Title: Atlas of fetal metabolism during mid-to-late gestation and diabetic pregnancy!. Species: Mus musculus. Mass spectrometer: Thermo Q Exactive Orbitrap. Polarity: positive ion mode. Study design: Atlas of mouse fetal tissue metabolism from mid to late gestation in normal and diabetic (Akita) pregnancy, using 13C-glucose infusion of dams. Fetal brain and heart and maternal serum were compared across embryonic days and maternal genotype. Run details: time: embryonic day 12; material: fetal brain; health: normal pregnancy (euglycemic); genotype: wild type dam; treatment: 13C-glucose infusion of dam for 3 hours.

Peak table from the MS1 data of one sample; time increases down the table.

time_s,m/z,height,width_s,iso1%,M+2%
1375,146.1171,1.2e4,33,-,-
1375,453.9012,1.2e4,138,-,-
1375,366.2087,1.1e4,20,-,-
1375,424.3616,1.1e4,20,-,-
1375,209.1894,1.1e4,13,-,-
1375,236.1633,1.1e4,13,-,-
1375,283.2620,1.1e4,20,-,-
1375,294.2053,1.1e4,17,-,-
1375,147.0799,1.1e4,30,-,-
1375,270.2784,1.0e4,16,-,-
1375,311.9436,1.0e4,118,-,-
1375,541.0409,9.7e3,16,-,-
1379,400.2426,2.2e5,26,19,-
1379,338.3402,1.5e5,23,25,-
1379,238.1792,1.1e5,23,16,-
1379,117.0698,1.1e5,23,-,-
1379,256.2625,1.0e5,16,21,-
1379,250.1793,9.3e4,23,17,-
1379,383.2160,9.1e4,26,22,-
1379,228.2314,7.5e4,20,-,-
1379,405.1979,4.9e4,26,-,-
1379,172.1690,4.5e4,20,-,-
1379,200.2004,4.5e4,20,-,-
1379,214.1794,4.0e4,23,-,-
1379,220.1688,3.7e4,20,-,-
1379,406.2207,3.7e4,26,27,-
1379,224.2001,3.2e4,20,-,-
1379,258.2053,3.1e4,23,-,-
1379,330.2161,3.0e4,23,-,-
1379,186.1848,3.0e4,20,-,-
1379,231.1155,2.8e4,30,-,-
1379,225.1952,2.6e4,23,-,-
1379,355.3667,2.6e4,13,-,-
1379,214.2159,2.6e4,16,-,-
1379,680.4777,2.4e4,20,47,-
1379,297.1585,2.4e4,26,-,-
1379,261.1585,2.2e4,23,-,-
1379,242.2467,2.2e4,16,-,-
1379,400.8860,2.2e4,34,-,-
1379,299.3044,2.1e4,27,-,-
1379,162.1120,2.0e4,26,-,-
1379,223.1797,2.0e4,16,-,-
1379,194.1533,2.0e4,27,-,-
1379,198.1848,1.9e4,20,-,-
1379,241.0849,1.9e4,16,-,-
1379,177.1268,1.9e4,20,-,-
1379,284.2936,1.8e4,30,-,-
1379,219.0981,1.8e4,20,-,-
1379,165.1018,1.8e4,27,-,-
1379,284.1956,1.8e4,33,-,-
1379,327.0767,1.7e4,13,-,-
1379,156.1378,1.6e4,30,-,-
1379,240.1949,1.6e4,17,-,-
1379,193.1582,1.6e4,20,-,-
1379,166.0858,1.6e4,30,-,-
1379,91.0539,1.5e4,23,-,-
1379,226.1791,1.5e4,27,-,-
1379,257.2210,1.5e4,23,-,-
1379,336.3245,1.4e4,20,-,-
1379,201.1843,1.4e4,23,-,-
1379,223.1683,1.2e4,23,-,-
1379,242.2104,1.2e4,23,-,-
1379,213.1843,1.2e4,27,-,-
1379,234.1845,1.2e4,16,-,-
1379,445.1632,1.1e4,37,-,-
1379,182.1170,1.1e4,30,-,-
1379,269.1845,1.1e4,16,-,-
1379,253.1900,1.1e4,20,-,-
1379,179.1060,1.1e4,33,-,-
1379,212.0717,1.1e4,51,-,-
1379,154.1221,1.1e4,30,-,-
1379,421.1718,1.0e4,23,-,-
1379,331.2002,1.0e4,20,-,-
1379,221.0162,1.0e4,33,-,-
1379,119.0854,9.3e3,23,-,-
1379,135.1165,9.2e3,34,-,-
1379,263.2108,8.8e3,16,-,-
1379,310.3090,8.8e3,13,-,-
1379,214.1427,8.6e3,16,-,-
1382,237.1952,2.1e5,27,15,-
1382,249.1952,1.4e5,20,15,-
1382,236.0728,6.2e4,27,-,-
1382,210.1848,5.0e4,23,-,-
1382,190.9567,4.6e4,23,-,-
1382,188.9571,4.5e4,23,-,-
1382,151.0861,3.2e4,23,-,-
1382,180.1013,2.8e4,27,-,-
1382,181.1329,2.7e4,20,-,-
1382,227.2110,2.5e4,27,-,-
1382,396.9143,2.0e4,59,-,-
1382,222.1842,1.8e4,16,-,-
1382,226.1216,1.7e4,13,-,-
1382,219.0467,1.6e4,23,-,-
1382,433.3551,1.6e4,17,-,-
1382,230.1168,1.6e4,27,-,-
1382,251.1750,1.5e4,13,-,-
1382,247.1794,1.1e4,13,-,-
1382,168.1378,9.7e3,160,-,-
1382,170.1535,9.2e3,20,-,-
1382,178.1221,8.9e3,31,-,-
1385,169.1330,6.3e4,30,-,-
1385,236.2000,2.1e4,17,-,-
1385,391.9588,1.8e4,153,-,-
1385,162.0909,1.5e4,23,-,-
1385,245.2004,1.0e4,14,-,-
1385,248.1268,7.7e3,14,-,-
1389,220.1323,1.1e5,20,14,-
1389,202.1221,8.9e4,17,15,-
1389,181.1693,1.8e4,14,-,-
1389,147.0759,1.5e4,99,-,-
1389,184.0726,1.5e4,120,-,-
1389,313.3197,1.2e4,18,-,-
1389,139.1225,9.9e3,14,-,-
1389,308.0896,9.3e3,64,-,-
1389,250.1905,8.7e3,24,-,-
1392,246.2417,2.1e5,21,15,-
1392,218.2106,6.6e4,21,-,-
1392,158.0959,3.4e4,20,-,-
1392,226.1583,1.7e4,14,-,-
1392,198.0907,1.1e4,14,-,-
1392,195.1124,1.1e4,27,-,-
1392,219.1484,8.7e3,61,-,-
1396,122.0599,5.2e4,28,-,-
1396,144.0803,1.9e4,21,-,-
1396,234.0903,6.7e3,29,-,-
1399,184.1690,1.9e4,41,-,-
1399,198.0546,1.0e4,21,-,-
1399,180.0801,6.6e3,14,-,-
1399,120.0235,4.3e3,18,-,-
1399,137.0705,3.9e3,25,-,-
1403,138.0658,1.7e4,52,-,-
1403,147.0548,6.0e3,21,-,-
1403,240.0470,5.4e3,43,-,-
1403,112.0505,4.1e3,25,-,-
1403,104.0990,3.8e3,25,-,-
1403,280.1530,3.4e3,40,-,-
1406,186.9519,1.0e4,121,-,-
1406,164.9701,8.6e3,107,-,-
1406,136.1117,7.6e3,42,-,-
1406,300.9270,5.1e3,197,-,-
1406,217.0812,4.3e3,126,-,-
1406,166.9745,4.1e3,22,-,-
1410,169.0013,1.1e4,122,-,-
1410,295.9714,6.2e3,239,-,-
1410,145.9850,4.8e3,58,-,-
1410,196.1172,4.5e3,159,-,-
1410,188.9475,4.3e3,86,-,-
1410,216.9785,4.1e3,90,-,-
1410,225.1836,3.6e3,54,-,-
1410,138.0545,3.1e3,40,-,-
1414,212.1776,3.2e4,39,-,-
1414,180.9810,1.6e4,132,-,-
1414,181.9964,9.5e3,108,-,-
1414,298.3455,6.0e3,44,-,-
1414,151.0320,5.6e3,25,-,-
1414,642.6003,5.3e3,39,-,-
1414,205.1176,3.5e3,18,-,-
1417,214.9828,1.2e4,158,-,-
1417,270.3141,7.2e3,47,-,-
1417,202.9628,6.0e3,155,-,-
1421,200.9674,1.7e4,165,-,-
1421,196.0122,1.3e4,133,-,-
1421,183.0170,4.7e3,25,-,-
1421,216.9415,3.7e3,18,-,-
1424,242.2831,2.3e4,54,17,-
1428,178.9856,4.4e4,129,-,-
1428,194.9967,3.0e4,126,-,-
1428,198.0075,5.3e3,105,-,-
1428,212.0237,5.0e3,137,-,-
1428,196.9944,4.8e3,69,-,-
1428,296.2570,4.5e3,158,-,-
1428,209.0121,4.3e3,83,-,-
1432,214.2520,1.8e4,65,-,-
1432,513.9428,3.8e3,33,-,-
1432,183.9919,3.7e3,76,-,-
1439,193.0013,7.7e4,136,7,-
1439,309.1795,3.8e3,43,-,-
1442,207.0169,1.2e4,130,-,-
1446,210.0277,1.1e4,147,-,-
1446,495.9323,3.8e3,69,-,-
1446,141.0654,3.3e3,29,-,-
1450,212.1749,2.6e4,40,-,-
1450,244.2623,4.6e3,33,-,-
1450,281.2654,4.6e3,86,-,-
1450,306.2985,3.7e3,79,-,-
1450,170.0808,3.3e3,32,-,-
1453,361.2105,3.8e3,90,-,-
1460,212.0592,1.4e4,47,-,-
1460,327.1690,3.8e3,43,-,-
1460,224.1275,3.4e3,22,-,-
1460,240.1349,3.3e3,58,-,-
1464,230.1297,5.5e3,32,-,-
1464,294.1321,3.7e3,101,-,-
1468,194.1534,9.9e3,54,-,-
1468,157.1331,3.7e3,36,-,-
1468,538.0103,2.9e3,25,-,-
1471,171.1036,3.6e3,18,-,-
1478,171.1734,6.6e3,46,-,-
1478,251.1265,4.2e3,144,-,-
1478,209.1528,3.9e3,144,-,-
1478,164.1066,3.3e3,58,-,-
1486,91.0545,4.5e3,22,-,-
1489,171.1199,6.9e3,72,-,-
1489,347.1947,3.6e3,50,-,-
1489,234.0902,3.5e3,32,-,-
1489,346.0301,3.4e3,36,-,-
1493,245.2099,4.4e3,97,-,-
1497,258.2781,5.8e3,112,-,-
1497,239.1279,5.0e3,126,-,-
1497,164.1358,4.2e3,108,-,-
1497,267.1704,3.7e3,47,-,-
1497,205.1428,3.6e3,40,-,-
1497,330.2157,3.3e3,65,-,-
1497,344.2258,3.2e3,29,-,-
1500,380.3351,4.3e3,123,-,-
1504,366.2088,4.6e3,179,-,-
1504,218.1095,4.2e3,136,-,-
1504,241.2154,3.9e3,39,-,-
1504,190.1156,3.7e3,32,-,-
1504,201.1478,3.6e3,104,-,-
1504,168.1015,3.1e3,29,-,-
1507,219.1946,5.1e3,225,-,-
1507,370.1844,4.3e3,179,-,-
1507,331.1846,4.1e3,97,-,-
1507,241.1787,3.7e3,76,-,-
1507,364.3401,3.7e3,93,-,-
1511,212.1295,2.6e4,32,-,-
1511,220.1767,6.1e3,176,-,-
1511,231.1580,5.2e3,79,-,-
1511,331.1720,5.0e3,47,-,-
1511,161.1167,4.9e3,90,-,-
1511,280.1530,4.6e3,86,-,-
1511,224.1276,4.3e3,18,-,-
1511,385.1451,4.1e3,100,-,-
1511,306.2986,4.0e3,21,-,-
1511,226.1215,3.9e3,36,-,-
1511,119.0854,3.8e3,32,-,-
1511,89.0712,3.7e3,89,-,-
1511,285.1794,3.7e3,69,-,-
1511,180.1126,3.6e3,69,-,-
1511,269.2098,3.5e3,46,-,-
1511,209.0594,3.3e3,25,-,-
1514,409.2427,7.6e3,239,-,-
1514,422.1827,4.0e3,121,-,-
1518,212.1108,5.1e3,54,-,-
1518,211.0960,3.7e3,57,-,-
1518,112.0505,3.2e3,25,-,-
1525,230.2469,5.9e4,40,15,-
1525,241.1436,4.7e3,211,-,-
1525,257.2210,3.6e3,21,-,-
1529,240.1349,4.0e3,58,-,-
1529,179.1061,3.7e3,83,-,-
1529,136.1117,3.5e3,54,-,-
1529,155.0809,3.5e3,33,-,-
1532,304.2984,1.2e4,54,-,-
1532,184.0961,3.5e3,29,-,-
1536,171.1028,5.3e3,79,-,-
1536,167.0811,4.2e3,155,-,-
1536,208.1074,3.5e3,18,-,-
1540,410.1824,3.6e3,51,-,-
1543,212.0111,2.9e4,61,-,-
1543,230.1297,5.3e3,40,-,-
1547,212.1747,4.4e4,14,-,-
1547,194.1533,9.4e3,57,-,-
1551,341.2166,4.4e3,159,-,-
1554,212.0903,6.7e4,36,-,-
1554,225.1837,4.5e3,32,-,-
1558,202.2158,2.3e4,43,-,-
1558,171.1050,5.8e3,43,-,-
1558,245.2099,4.5e3,85,-,-
1558,242.1741,3.4e3,21,-,-
1561,134.0805,5.3e3,121,-,-
1561,343.2040,4.3e3,153,-,-
1561,174.0755,3.4e3,43,-,-
1565,154.9897,5.3e4,60,-,-
1565,490.9779,6.3e3,39,-,-
1565,204.0859,3.8e3,68,-,-
1568,228.2676,7.8e3,89,-,-
1568,324.1427,4.4e3,165,-,-
1568,285.1795,3.4e3,35,-,-
1572,212.1355,9.6e3,46,-,-
1572,171.1197,7.2e3,77,-,-
1572,247.2257,4.5e3,174,-,-
1572,170.0807,4.2e3,67,-,-
1572,180.1126,3.8e3,50,-,-
1575,212.1313,1.7e4,46,-,-
1575,153.0502,4.3e3,21,-,-
1575,223.1681,4.1e3,257,-,-
1575,239.0969,3.9e3,24,-,-
1575,201.1478,3.3e3,21,-,-
1579,212.1772,4.6e4,56,-,-
1579,171.1715,1.4e4,118,-,-
1579,239.2363,5.2e3,121,-,-
1579,380.3350,3.9e3,46,-,-
1579,126.0741,3.3e3,28,-,-
1582,187.2242,5.0e3,114,-,-
1582,452.3926,4.2e3,175,-,-
1582,239.1780,3.7e3,28,-,-
1582,280.1530,3.7e3,49,-,-
1582,199.0961,3.7e3,71,-,-
1582,138.0909,3.7e3,175,-,-
1582,538.0102,3.4e3,53,-,-
1586,212.0754,9.7e3,71,-,-
1586,211.1432,5.0e3,229,-,-
1589,181.1216,4.4e3,98,-,-
1589,117.0909,4.2e3,208,-,-
1589,146.1171,3.5e3,18,-,-
1593,212.0631,3.3e4,25,-,-
1593,171.0897,1.1e4,25,-,-
1593,214.2520,5.4e3,128,-,-
1593,118.1001,3.5e3,25,-,-
1596,213.1949,5.1e3,56,-,-
1600,212.0541,6.9e3,35,-,-
1600,240.1347,4.3e3,25,-,-
1600,141.1018,3.8e3,74,-,-
1600,190.1156,3.8e3,71,-,-
1603,171.0542,8.4e3,42,-,-
1603,200.2365,7.2e3,139,-,-
1603,294.1322,4.4e3,32,-,-
1603,174.1847,4.4e3,35,-,-
1603,366.2087,4.2e3,60,-,-
1603,139.0750,3.4e3,21,-,-
1607,158.1898,3.0e4,81,-,-
1607,214.2159,6.3e3,46,-,-
1607,433.0402,3.8e3,49,-,-
1611,225.1837,4.3e3,32,-,-
1614,180.1125,3.9e3,35,-,-
1614,164.1358,3.6e3,25,-,-
1618,231.1581,4.4e3,84,-,-
1618,382.0388,4.2e3,88,-,-
1618,116.1069,4.2e3,178,-,-
1621,140.0701,4.5e3,193,-,-
1624,212.0738,8.2e3,60,-,-
1628,186.2211,3.5e4,177,-,-
1628,239.0408,4.3e3,46,-,-
1628,153.0502,3.8e3,63,-,-
1628,209.1528,3.6e3,24,-,-
1632,254.1488,4.3e3,217,-,-
1632,243.1944,4.3e3,225,-,-
1632,174.1483,3.9e3,60,-,-
1639,212.0607,4.7e4,45,-,-
1639,154.9897,4.0e4,28,-,-
1639,212.1308,2.0e4,18,-,-
1639,117.0909,3.8e3,45,-,-
1639,240.1220,3.7e3,49,-,-
1642,171.1201,7.4e3,67,-,-
1645,212.0552,1.5e4,21,-,-
1645,231.0498,4.6e3,49,-,-
1649,171.1372,2.1e4,42,-,-
1653,159.1487,4.2e3,17,-,-
1653,204.0858,3.8e3,31,-,-
1656,171.0895,8.3e3,24,-,-
1659,319.1649,4.5e3,21,-,-
1659,385.1450,4.3e3,35,-,-
1659,218.1096,4.1e3,77,-,-
1659,146.1170,4.0e3,45,-,-
1666,213.0936,2.0e4,31,-,-
